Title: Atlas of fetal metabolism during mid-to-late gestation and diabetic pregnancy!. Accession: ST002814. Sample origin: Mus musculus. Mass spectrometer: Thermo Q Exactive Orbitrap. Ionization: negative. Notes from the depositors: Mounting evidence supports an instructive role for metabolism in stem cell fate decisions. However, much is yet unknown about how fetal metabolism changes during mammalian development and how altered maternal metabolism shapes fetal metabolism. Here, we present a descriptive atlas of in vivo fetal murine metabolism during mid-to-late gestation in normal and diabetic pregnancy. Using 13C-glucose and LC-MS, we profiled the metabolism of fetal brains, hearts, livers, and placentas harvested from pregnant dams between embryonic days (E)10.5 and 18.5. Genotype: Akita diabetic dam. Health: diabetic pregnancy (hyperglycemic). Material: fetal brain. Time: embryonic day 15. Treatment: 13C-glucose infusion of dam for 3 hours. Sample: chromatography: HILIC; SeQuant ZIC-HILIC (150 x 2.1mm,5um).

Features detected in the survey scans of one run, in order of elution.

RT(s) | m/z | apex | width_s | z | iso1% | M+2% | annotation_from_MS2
84 | 834.523 | 1.8e6 | 15 | 1 | 47 | 22 |
84 | 885.543 | 1.7e6 | 15 | 1 | 55 | 16 |
84 | 883.527 | 1.3e6 | 15 | 1 | 54 | - |
84 | 747.512 | 8.1e5 | 17 | 1 | 60 | 29 |
84 | 810.524 | 5.5e5 | 15 | 1 | 46 | - |
84 | 882.522 | 5.4e5 | 15 | - | - | - |
84 | 857.512 | 4.6e5 | 17 | 1 | 62 | - |
86 | 746.508 | 4.9e5 | 20 | - | - | - |
86 | 762.504 | 4.8e5 | 20 | 1 | 50 | - |
86 | 485.308 | 3.7e5 | 20 | - | - | - |
86 | 772.523 | 2.8e5 | 14 | 1 | 60 | - |
89 | 485.279 | 9.0e7 | 20 | 1 | 32 | 6 |
89 | 547.279 | 2.7e7 | 20 | 1 | 34 | 6 |
89 | 325.182 | 6.1e6 | 20 | 1 | 18 | 4 |
89 | 697.286 | 3.3e6 | 23 | 1 | 42 | 8 |
89 | 339.197 | 2.6e6 | 23 | 1 | 19 | 6 |
89 | 818.549 | 2.4e6 | 34 | 1 | 47 | - |
89 | 842.549 | 1.9e6 | 34 | 1 | 52 | - |
89 | 653.296 | 1.0e6 | 23 | 1 | 40 | 7 |
89 | 868.564 | 9.7e5 | 34 | 1 | 54 | - |
89 | 866.549 | 8.5e5 | 32 | 1 | 50 | - |
89 | 846.580 | 7.2e5 | 37 | 1 | 55 | - |
89 | 870.579 | 6.0e5 | 37 | 1 | 51 | 22 |
89 | 840.533 | 5.6e5 | 32 | 1 | 46 | - |
89 | 816.533 | 4.8e5 | 28 | - | - | - |
89 | 280.217 | 4.7e5 | 23 | - | - | - |
89 | 367.213 | 3.4e5 | 20 | - | - | - |
89 | 470.253 | 3.3e5 | 20 | 1 | 24 | - |
89 | 892.564 | 3.0e5 | 29 | 1 | 47 | - |
89 | 814.518 | 2.6e5 | 26 | 1 | 42 | - |
92 | 283.262 | 4.4e7 | 26 | 1 | 19 | 2 |
92 | 311.166 | 6.2e6 | 20 | 1 | 18 | 5 |
92 | 792.534 | 4.7e6 | 34 | 1 | 42 | 17 |
92 | 281.247 | 2.7e6 | 23 | 1 | 16 | 10 |
92 | 327.230 | 1.9e6 | 20 | 1 | 24 | - |
92 | 297.151 | 1.8e6 | 20 | 1 | 19 | - |
92 | 790.518 | 1.5e6 | 28 | 1 | 45 | - |
92 | 303.231 | 1.4e6 | 23 | 1 | 25 | - |
92 | 279.162 | 1.4e6 | 20 | 1 | 13 | 6 |
92 | 764.502 | 9.4e5 | 31 | 1 | 44 | - |
92 | 766.517 | 8.8e5 | 34 | 1 | 38 | 15 |
92 | 265.146 | 8.8e5 | 23 | 1 | 15 | - |
92 | 279.231 | 5.0e5 | 23 | - | - | - |
92 | 309.172 | 4.6e5 | 20 | - | - | - |
92 | 323.187 | 4.5e5 | 23 | 1 | 25 | - |
92 | 255.273 | 4.0e5 | 20 | 1 | 17 | - |
92 | 485.158 | 3.1e5 | 23 | 1 | 42 | - |
92 | 280.386 | 3.0e5 | 14 | - | - | - |
92 | 485.389 | 3.0e5 | 20 | - | - | - |
95 | 255.231 | 6.3e7 | 20 | 1 | 17 | 1 |
95 | 227.200 | 5.8e7 | 20 | 1 | 14 | 1 |
95 | 449.147 | 4.5e6 | 20 | 1 | 20 | 4 |
95 | 820.565 | 2.8e6 | 37 | 1 | 47 | 14 |
95 | 447.131 | 2.3e6 | 20 | 1 | 20 | - |
95 | 280.311 | 1.2e6 | 26 | 1 | 22 | - |
95 | 357.298 | 1.1e6 | 26 | 1 | 23 | - |
95 | 336.325 | 7.9e5 | 31 | 1 | 24 | - |
95 | 253.215 | 7.6e5 | 17 | 1 | 18 | 49 |
95 | 308.294 | 6.9e5 | 29 | 1 | 24 | - |
95 | 297.241 | 5.8e5 | 20 | 1 | 21 | - |
95 | 280.228 | 5.6e5 | 15 | 1 | 19 | - |
95 | 241.215 | 5.1e5 | 20 | 1 | 19 | - |
95 | 269.247 | 5.0e5 | 23 | 1 | 19 | - |
95 | 280.136 | 5.0e5 | 12 | - | - | - |
95 | 269.210 | 4.1e5 | 20 | - | - | - |
95 | 280.326 | 3.9e5 | 17 | - | - | - |
95 | 384.309 | 3.5e5 | 26 | 1 | 20 | - |
95 | 248.078 | 3.4e5 | 14 | - | - | - |
95 | 213.184 | 3.4e5 | 17 | - | - | - |
95 | 280.195 | 3.3e5 | 12 | - | - | - |
95 | 280.288 | 3.2e5 | 23 | - | - | - |
95 | 321.171 | 2.8e5 | 20 | - | - | - |
95 | 401.288 | 2.7e5 | 23 | - | - | - |
98 | 280.262 | 2.1e8 | 26 | 1 | 20 | 2 |
98 | 278.247 | 2.2e7 | 23 | 1 | 20 | 6 |
98 | 254.247 | 7.3e6 | 26 | 1 | 16 | 2 |
98 | 282.278 | 6.4e6 | 29 | 1 | 18 | 2 |
98 | 205.158 | 3.3e6 | 23 | 1 | 14 | - |
98 | 342.262 | 2.0e6 | 26 | 1 | 25 | - |
98 | 385.175 | 2.0e6 | 23 | 1 | 20 | 7 |
98 | 324.252 | 1.3e6 | 26 | 1 | 21 | - |
98 | 199.168 | 1.2e6 | 17 | 1 | 15 | - |
98 | 276.231 | 7.5e5 | 20 | - | - | - |
98 | 355.165 | 7.5e5 | 23 | 1 | 20 | - |
98 | 185.153 | 5.3e5 | 15 | - | - | - |
98 | 70.066 | 4.9e5 | 26 | - | - | - |
98 | 239.058 | 4.5e5 | 28 | - | - | - |
98 | 329.267 | 3.8e5 | 26 | 1 | 22 | 67 |
98 | 339.226 | 3.8e5 | 23 | - | - | - |
98 | 340.246 | 3.2e5 | 23 | - | - | - |
98 | 326.267 | 3.0e5 | 23 | - | - | - |
98 | 385.163 | 2.8e5 | 20 | 1 | 34 | - |
98 | 299.257 | 2.7e5 | 23 | - | - | - |
98 | 817.537 | 2.6e5 | 31 | - | - | - |
101 | 296.257 | 7.5e6 | 20 | 1 | 19 | 2 |
101 | 157.121 | 5.5e6 | 17 | 1 | 8 | - |
101 | 171.137 | 3.1e6 | 18 | 1 | 12 | - |
101 | 294.241 | 2.5e6 | 20 | 1 | 19 | - |
101 | 292.226 | 1.4e6 | 26 | 1 | 23 | - |
101 | 310.236 | 1.2e6 | 23 | 1 | 23 | - |
101 | 280.275 | 7.9e5 | 26 | 1 | 26 | - |
101 | 308.221 | 6.3e5 | 20 | 1 | 20 | - |
101 | 280.292 | 5.9e5 | 20 | 1 | 20 | - |
101 | 226.215 | 4.7e5 | 20 | 1 | 25 | - |
101 | 280.237 | 3.5e5 | 23 | - | - | - |
101 | 265.106 | 3.4e5 | 20 | - | - | - |
103 | 312.252 | 2.0e6 | 20 | 1 | 19 | - |
103 | 314.268 | 2.0e6 | 20 | 1 | 18 | - |
103 | 417.152 | 1.4e6 | 20 | 1 | 28 | - |
103 | 584.352 | 7.8e5 | 26 | 1 | 28 | - |
103 | 155.106 | 3.1e5 | 17 | - | - | - |
103 | 401.157 | 3.0e5 | 23 | - | - | - |
103 | 500.274 | 3.0e5 | 23 | - | - | - |
106 | 143.106 | 8.5e6 | 14 | 1 | 8 | - |
106 | 556.321 | 2.7e6 | 23 | 1 | 31 | 6 |
106 | 233.075 | 9.2e5 | 14 | 2 | 24 | - |
106 | 165.039 | 6.0e5 | 17 | - | - | - |
106 | 148.950 | 5.0e5 | 14 | - | - | - |
106 | 582.336 | 4.5e5 | 23 | 1 | 29 | - |
106 | 326.231 | 3.5e5 | 23 | - | - | - |
106 | 452.275 | 3.2e5 | 26 | 1 | 22 | - |
106 | 480.306 | 3.0e5 | 26 | 1 | 28 | - |
109 | 328.247 | 1.3e6 | 17 | 1 | 18 | - |
109 | 202.052 | 1.2e6 | 14 | 1 | 7 | - |
109 | 163.074 | 7.5e5 | 14 | - | - | - |
112 | 239.174 | 1.2e6 | 15 | 1 | 14 | - |
112 | 170.116 | 6.3e5 | 29 | 1 | 10 | - |
112 | 232.067 | 3.2e5 | 14 | - | - | - |
112 | 341.278 | 2.9e5 | 26 | 1 | 21 | - |
115 | 601.323 | 7.0e5 | 12 | 1 | 30 | - |
115 | 227.175 | 4.4e5 | 12 | - | - | - |
115 | 300.158 | 3.7e5 | 12 | - | - | - |
115 | 188.037 | 3.2e5 | 9 | - | - | - |
118 | 115.074 | 1.4e7 | 9 | 1 | 6 | - |
118 | 129.054 | 5.9e6 | 12 | 1 | 6 | - |
118 | 190.143 | 5.0e6 | 12 | 1 | 9 | - |
118 | 275.067 | 1.6e6 | 9 | - | - | - |
118 | 273.126 | 9.5e5 | 9 | - | - | - |
118 | 172.132 | 3.1e5 | 9 | - | - | - |
118 | 159.100 | 3.1e5 | 12 | - | - | - |
121 | 199.143 | 9.0e6 | 12 | 1 | 10 | - |
121 | 135.043 | 4.9e6 | 12 | 1 | 9 | - |
121 | 202.106 | 2.0e6 | 9 | 1 | 12 | - |
121 | 254.114 | 1.4e6 | 12 | 1 | 8 | - |
121 | 112.984 | 1.2e6 | 18 | - | - | - |
121 | 236.091 | 9.3e5 | 9 | - | - | - |
121 | 181.133 | 7.2e5 | 9 | 1 | 11 | - |
121 | 172.096 | 5.6e5 | 12 | - | - | - |
121 | 208.063 | 4.5e5 | 9 | - | - | - |
121 | 206.080 | 3.0e5 | 9 | - | - | - |
121 | 200.127 | 3.0e5 | 12 | - | - | - |
127 | 169.096 | 9.3e5 | 62 | 1 | 8 | - |
127 | 190.052 | 6.2e5 | 41 | 1 | 9 | - |
127 | 103.038 | 5.6e5 | 25 | - | - | - |
127 | 188.091 | 4.8e5 | 40 | 1 | 10 | - |
127 | 172.989 | 4.1e5 | 18 | - | - | - |
130 | 115.038 | 2.8e5 | 37 | - | - | - |
133 | 148.999 | 2.9e6 | 22 | 1 | 3 | - |
133 | 186.111 | 5.9e5 | 56 | 1 | 10 | - |
133 | 179.009 | 3.8e5 | 25 | - | - | - |
142 | 121.027 | 2.9e7 | 25 | 1 | 8 | - |
142 | 134.045 | 5.9e5 | 38 | 1 | 6 | - |
146 | 176.036 | 2.8e5 | 44 | - | - | - |
149 | 117.054 | 7.0e5 | 44 | 1 | 6 | - |
149 | 121.013 | 2.8e5 | 25 | 1 | 8 | - |
152 | 125.034 | 7.0e5 | 38 | 1 | 7 | - |
161 | 194.011 | 6.6e5 | 38 | 1 | 7 | 4 |
161 | 87.043 | 3.1e5 | 54 | 1 | 4 | - |
164 | 166.052 | 3.2e6 | 28 | - | - | - |
177 | 217.002 | 3.7e5 | 38 | 1 | 5 | 31 |
187 | 103.038 | 2.1e6 | 93 | 1 | 4 | 1 |
187 | 204.064 | 3.0e5 | 35 | 1 | 12 | - |
196 | 218.101 | 9.5e6 | 51 | 1 | 9 | 1 |
196 | 437.210 | 7.9e5 | 35 | 1 | 20 | 3 |
199 | 111.018 | 2.0e6 | 28 | 1 | 4 | - |
202 | 87.007 | 4.5e5 | 38 | 1 | 6 | 3 |
202 | 240.083 | 2.7e5 | 41 | 1 | 10 | - |
218 | 190.070 | 8.7e5 | 45 | 1 | 10 | - |
218 | 189.002 | 6.4e5 | 35 | 1 | 7 | - |
218 | 117.017 | 4.9e5 | 42 | 1 | 4 | - |
222 | 89.023 | 9.5e5 | 19 | - | - | - |
222 | 130.049 | 8.3e5 | 45 | 1 | 6 | 2 |
222 | 356.027 | 8.3e5 | 26 | 1 | 13 | 6 |
222 | 385.126 | 5.7e5 | 29 | 1 | 15 | 6 |
222 | 134.045 | 3.1e5 | 42 | 1 | 7 | - |
225 | 166.016 | 9.8e6 | 38 | 1 | 5 | 4 |
231 | 181.048 | 1.3e6 | 32 | 1 | 9 | - |
231 | 112.050 | 3.0e5 | 35 | - | - | - |
234 | 196.026 | 5.2e5 | 35 | 1 | 8 | 5 |
238 | 160.059 | 1.1e6 | 38 | 1 | 7 | - |
238 | 121.027 | 8.0e5 | 22 | - | - | - |
238 | 178.016 | 4.0e5 | 35 | 1 | 5 | 6 |
241 | 164.069 | 6.3e6 | 22 | 1 | 9 | 1 |
241 | 89.031 | 1.7e6 | 12 | 1 | 6 | 59 |
241 | 89.000 | 6.1e5 | 32 | 1 | 7 | - |
241 | 89.044 | 3.4e5 | 12 | 1 | 13 | - |
244 | 89.022 | 1.7e8 | 16 | 1 | 0 | 3 |
244 | 92.032 | 1.8e7 | 16 | - | - | - |
244 | 410.084 | 8.0e5 | 22 | 1 | 18 | 6 |
247 | 90.026 | 1.1e7 | 29 | 1 | 9 | 2 |
247 | 187.040 | 5.2e6 | 26 | 1 | 13 | 5 |
247 | 186.043 | 1.2e6 | 26 | 1 | 16 | 55 |
247 | 89.025 | 1.1e6 | 25 | 1 | 2 | 88 |
247 | 89.019 | 1.0e6 | 32 | - | - | - |
247 | 190.050 | 9.5e5 | 29 | 1 | 6 | - |
247 | 89.011 | 5.9e5 | 22 | - | - | - |
250 | 166.052 | 3.3e6 | 184 | - | - | - |
250 | 89.015 | 1.8e6 | 13 | 1 | 9 | - |
250 | 111.018 | 1.5e6 | 36 | 1 | 6 | - |
250 | 89.033 | 1.5e6 | 13 | 1 | 7 | 67 |
250 | 89.020 | 7.8e5 | 33 | - | - | - |
250 | 89.026 | 4.8e5 | 29 | 1 | 5 | - |
250 | 89.034 | 4.4e5 | 23 | - | - | - |
250 | 221.010 | 2.6e5 | 36 | 1 | 13 | - |
253 | 92.032 | 1.7e7 | 20 | - | - | - |
253 | 89.025 | 1.1e6 | 26 | 1 | 3 | 87 |
253 | 243.060 | 3.6e5 | 33 | 1 | 12 | - |
257 | 89.022 | 1.6e8 | 23 | - | - | - |
257 | 135.064 | 5.8e5 | 29 | 1 | 5 | - |
257 | 245.076 | 2.8e5 | 29 | 1 | 11 | - |
260 | 89.013 | 1.5e6 | 20 | - | - | - |
260 | 89.028 | 4.1e5 | 17 | 1 | 7 | - |
263 | 135.029 | 8.4e5 | 32 | 1 | 6 | 2 |
263 | 396.069 | 6.7e5 | 17 | 1 | 14 | - |
263 | 89.045 | 3.9e5 | 29 | - | - | - |
263 | 91.038 | 3.4e5 | 20 | - | - | - |
263 | 116.033 | 3.0e5 | 57 | - | - | - |
267 | 152.000 | 8.1e6 | 26 | 1 | 3 | 4 |
270 | 130.085 | 1.2e7 | 42 | - | - | - |
273 | 306.055 | 8.1e5 | 19 | 1 | 11 | - |
276 | 128.033 | 3.0e6 | 38 | 1 | 7 | 3 |
276 | 217.081 | 1.7e6 | 29 | 1 | 12 | 5 |
276 | 146.964 | 5.9e5 | 16 | - | - | - |
276 | 280.076 | 3.0e5 | 19 | 1 | 16 | 7 |
279 | 131.089 | 8.1e5 | 38 | 1 | 2 | - |
279 | 103.013 | 4.0e5 | 25 | - | - | - |
279 | 176.054 | 3.5e5 | 32 | 1 | 9 | - |
283 | 173.007 | 2.8e5 | 31 | 1 | 8 | - |
289 | 187.070 | 1.1e6 | 28 | 1 | 8 | 2 |
292 | 144.028 | 1.1e6 | 25 | 1 | 5 | 6 |
292 | 178.070 | 6.0e5 | 28 | 1 | 6 | - |
292 | 126.018 | 5.3e5 | 25 | 1 | 6 | 5 |
292 | 248.075 | 3.1e5 | 41 | 1 | 9 | - |
295 | 146.044 | 8.0e6 | 25 | 1 | 5 | 50 |
298 | 267.071 | 3.8e5 | 31 | 1 | 13 | - |
301 | 189.038 | 9.8e5 | 19 | 1 | 8 | - |
301 | 203.065 | 4.5e5 | 22 | 1 | 9 | - |
304 | 203.080 | 3.9e6 | 25 | 1 | 11 | 1 |
304 | 124.989 | 2.4e6 | 22 | 1 | 2 | 4 |
311 | 373.000 | 4.3e5 | 34 | 1 | 12 | 7 |
314 | 199.035 | 2.2e7 | 28 | 1 | 6 | 1 |
314 | 399.079 | 2.4e6 | 16 | 1 | 11 | 3 |
314 | 389.046 | 6.7e5 | 22 | 1 | 13 | - |
314 | 410.122 | 3.0e5 | 31 | - | - | - |
317 | 221.017 | 3.6e5 | 28 | 1 | 6 | - |
317 | 421.061 | 3.3e5 | 22 | 1 | 11 | - |
320 | 391.062 | 1.3e6 | 25 | 1 | 12 | 3 |
323 | 191.018 | 9.0e6 | 35 | 1 | 7 | 1 |
323 | 383.044 | 3.9e5 | 19 | 1 | 14 | 3 |
326 | 129.017 | 4.1e6 | 38 | 1 | 5 | 1 |
326 | 242.076 | 7.8e5 | 28 | 1 | 10 | - |
326 | 171.064 | 3.6e5 | 28 | 1 | 8 | - |
329 | 173.055 | 6.1e5 | 25 | 1 | 7 | 4 |
329 | 294.991 | 4.3e5 | 51 | 1 | 6 | 3 |
329 | 443.104 | 2.6e5 | 19 | 1 | 17 | - |
333 | 122.974 | 4.2e5 | 73 | - | - | - |
336 | 116.070 | 7.8e6 | 26 | 1 | 5 | - |
336 | 94.979 | 1.8e6 | 545 | - | - | - |
336 | 243.060 | 1.5e6 | 26 | 1 | 9 | 1 | Pseudouridine, C9H12N2O6 [M-H]-
336 | 151.024 | 9.0e5 | 26 | 1 | 5 | 6 |
339 | 128.070 | 8.3e5 | 26 | 1 | 5 | - |
342 | 168.076 | 2.8e5 | 23 | 1 | 7 | - |
345 | 105.017 | 1.3e6 | 23 | 1 | 3 | - |
345 | 179.054 | 4.8e5 | 26 | 1 | 8 | - |
349 | 206.065 | 1.1e6 | 26 | 1 | 9 | - |
349 | 254.013 | 2.8e5 | 44 | 1 | 8 | - |
352 | 254.032 | 1.2e6 | 22 | 1 | 7 | 5 |
355 | 212.021 | 1.7e6 | 19 | 1 | 5 | 4 |
355 | 226.037 | 7.6e5 | 22 | 1 | 7 | 5 |
358 | 114.054 | 1.4e7 | 25 | 1 | 6 | 1 |
358 | 270.063 | 1.4e6 | 22 | - | - | - |
358 | 383.120 | 4.3e5 | 16 | 1 | 19 | - | Tyrosine, C9H11NO3 [2M+Na-2H]-
358 | 202.046 | 4.2e5 | 22 | 1 | 9 | 7 |
358 | 391.152 | 4.0e5 | 19 | 1 | 15 | - |
362 | 135.028 | 1.7e7 | 13 | 1 | 6 | - |
362 | 180.064 | 4.7e6 | 22 | 1 | 9 | - |
362 | 151.059 | 4.2e5 | 22 | 1 | 7 | - |
368 | 287.050 | 2.1e6 | 18 | 1 | 11 | 2 |
368 | 133.012 | 1.0e6 | 38 | 1 | 4 | - |
368 | 220.081 | 7.7e5 | 19 | 1 | 12 | - |
368 | 164.037 | 6.6e5 | 16 | - | - | - |
368 | 236.075 | 6.5e5 | 22 | 1 | 9 | - |
371 | 163.023 | 5.5e6 | 28 | 1 | 5 | 1 |
371 | 103.002 | 1.0e6 | 25 | 1 | 3 | - |
371 | 295.082 | 4.9e5 | 19 | 1 | 13 | - |
371 | 111.018 | 3.0e5 | 18 | - | - | - |
374 | 327.054 | 7.8e5 | 41 | 1 | 11 | 3 |
377 | 222.096 | 2.6e6 | 22 | 1 | 8 | 2 |
377 | 101.022 | 1.7e6 | 25 | 1 | 4 | - |
377 | 173.091 | 7.2e5 | 22 | 1 | 8 | - |
377 | 135.010 | 5.8e5 | 28 | 1 | 4 | - |
377 | 383.111 | 3.5e5 | 22 | 1 | 22 | - |
377 | 220.117 | 3.1e5 | 22 | 1 | 11 | - |
380 | 135.022 | 4.5e5 | 16 | - | - | - |
383 | 135.028 | 7.9e7 | 25 | 1 | 5 | 1 |
383 | 279.051 | 1.0e7 | 19 | 1 | 8 | 2 |
383 | 271.065 | 2.7e6 | 19 | 1 | 9 | 2 |
383 | 278.054 | 2.5e6 | 19 | - | - | - |
383 | 167.019 | 1.7e6 | 25 | 1 | 6 | - |
383 | 303.056 | 7.6e5 | 19 | 1 | 10 | - |
383 | 293.047 | 6.5e5 | 22 | 1 | 12 | - |
383 | 75.007 | 5.1e5 | 199 | - | - | - |
383 | 210.999 | 3.8e5 | 22 | 1 | 6 | - |
383 | 296.133 | 3.3e5 | 22 | 1 | 14 | - |
386 | 245.041 | 1.6e6 | 22 | 1 | 6 | 2 |
386 | 315.091 | 6.7e5 | 25 | 1 | 15 | 6 |
386 | 135.012 | 6.3e5 | 16 | - | - | - |
386 | 135.024 | 4.8e5 | 22 | - | - | - |
386 | 292.065 | 4.7e5 | 25 | 1 | 12 | - |
386 | 102.054 | 4.3e5 | 28 | 1 | 6 | - |
386 | 313.021 | 3.4e5 | 19 | 1 | 11 | - |
390 | 323.076 | 9.9e5 | 22 | 1 | 13 | 4 |
390 | 196.072 | 2.8e5 | 16 | - | - | - |
393 | 165.038 | 1.4e6 | 44 | 1 | 6 | 2 |
393 | 320.090 | 5.2e5 | 22 | 1 | 12 | - |
396 | 96.968 | 4.0e6 | 22 | 1 | 1 | 38 |
396 | 197.806 | 4.1e5 | 19 | - | - | - |
396 | 281.049 | 4.0e5 | 19 | - | - | - |
396 | 246.055 | 3.1e5 | 26 | - | - | - |
396 | 195.809 | 3.0e5 | 19 | - | - | - |
399 | 145.012 | 2.7e6 | 19 | 1 | 5 | - |
399 | 256.111 | 2.6e5 | 19 | - | - | - |
403 | 118.049 | 6.5e6 | 9 | - | - | - |
403 | 280.102 | 2.6e6 | 22 | 1 | 16 | 5 |
403 | 250.091 | 1.8e6 | 19 | 1 | 18 | 7 |
403 | 325.092 | 1.7e6 | 19 | 1 | 13 | 4 |
403 | 485.071 | 6.1e5 | 16 | 1 | 18 | 9 |
403 | 523.141 | 5.5e5 | 16 | 1 | 27 | - |
403 | 324.096 | 4.5e5 | 19 | - | - | - |
403 | 507.053 | 4.1e5 | 16 | 1 | 14 | - |
403 | 144.004 | 3.7e5 | 25 | - | - | - |
403 | 299.990 | 3.5e5 | 19 | - | - | - |
403 | 317.106 | 3.5e5 | 25 | 1 | 15 | - |
403 | 286.122 | 3.4e5 | 22 | - | - | - |
403 | 332.073 | 3.1e5 | 19 | 1 | 9 | - |
406 | 242.032 | 4.5e7 | 19 | 1 | 6 | 4 |
406 | 181.070 | 3.0e6 | 22 | 1 | 9 | 2 |
406 | 308.096 | 4.9e5 | 19 | 1 | 13 | - |
406 | 339.071 | 4.2e5 | 22 | 1 | 11 | 29 |
406 | 161.007 | 3.7e5 | 28 | - | - | - |
409 | 118.049 | 1.3e7 | 15 | 1 | 4 | 1 |
409 | 192.049 | 2.8e6 | 19 | 1 | 7 | - |
409 | 217.046 | 2.4e6 | 22 | 1 | 8 | 34 |
409 | 166.052 | 1.8e6 | 34 | - | - | - |
409 | 270.027 | 4.0e5 | 22 | 1 | 8 | - |
409 | 263.086 | 3.7e5 | 19 | 1 | 12 | - |
409 | 288.118 | 2.9e5 | 19 | - | - | - |
412 | 195.049 | 2.5e7 | 22 | 1 | 7 | 1 |
412 | 226.994 | 1.7e6 | 31 | 1 | 7 | 35 |
412 | 385.113 | 1.2e6 | 15 | 1 | 16 | 5 |
412 | 387.075 | 4.7e5 | 19 | 1 | 15 | - |
412 | 300.128 | 4.3e5 | 15 | - | - | - |
412 | 399.092 | 4.1e5 | 19 | 1 | 13 | - |
412 | 391.106 | 3.8e5 | 15 | - | - | - |
412 | 157.035 | 3.5e5 | 19 | - | - | - |
412 | 384.117 | 3.4e5 | 15 | - | - | - |
415 | 275.052 | 7.9e5 | 15 | 1 | 11 | 33 |
415 | 298.112 | 4.0e5 | 18 | 1 | 16 | 8 |
415 | 264.107 | 3.6e5 | 18 | 1 | 22 | - |
415 | 435.132 | 3.3e5 | 15 | 1 | 18 | - |
415 | 239.075 | 2.8e5 | 21 | - | - | - |
418 | 215.031 | 1.3e6 | 24 | 1 | 12 | 31 |
418 | 79.955 | 3.2e5 | 15 | - | - | - |
421 | 306.084 | 3.4e5 | 18 | 1 | 13 | - |
424 | 364.089 | 1.4e6 | 21 | 1 | 13 | 5 |
424 | 222.060 | 5.8e5 | 27 | 1 | 11 | - |
424 | 874.089 | 2.9e5 | 15 | 1 | 27 | 39 |
427 | 123.991 | 2.3e6 | 15 | 1 | 3 | 6 |
427 | 124.042 | 1.0e6 | 12 | - | - | - |
427 | 624.061 | 7.5e5 | 18 | 1 | 14 | 23 |
427 | 124.011 | 7.3e5 | 24 | - | - | - |
427 | 123.996 | 4.8e5 | 27 | 1 | 10 | - |
427 | 123.967 | 4.8e5 | 12 | - | - | - |
427 | 323.076 | 4.1e5 | 21 | - | - | - |
427 | 749.075 | 4.1e5 | 18 | - | - | - |
427 | 124.017 | 3.8e5 | 21 | - | - | - |
427 | 240.016 | 3.4e5 | 30 | - | - | - |
430 | 124.005 | 2.7e8 | 24 | 1 | 0 | 5 |
430 | 249.020 | 3.3e7 | 21 | 1 | 4 | 9 |
430 | 318.093 | 9.0e6 | 24 | 1 | 10 | 2 |
430 | 125.009 | 5.6e6 | 24 | - | - | - |
430 | 171.004 | 5.3e6 | 24 | 1 | 3 | - |
430 | 381.107 | 4.6e6 | 18 | 1 | 10 | 1 |
430 | 130.049 | 2.9e6 | 18 | 1 | 5 | - |
430 | 499.047 | 2.5e6 | 18 | 1 | 12 | 18 |
430 | 506.121 | 7.7e5 | 18 | 1 | 12 | - |
430 | 256.093 | 7.7e5 | 24 | 1 | 10 | - |
430 | 197.020 | 6.8e5 | 21 | - | - | - |
430 | 271.002 | 6.4e5 | 30 | - | - | - |
430 | 374.034 | 4.1e5 | 18 | - | - | - |
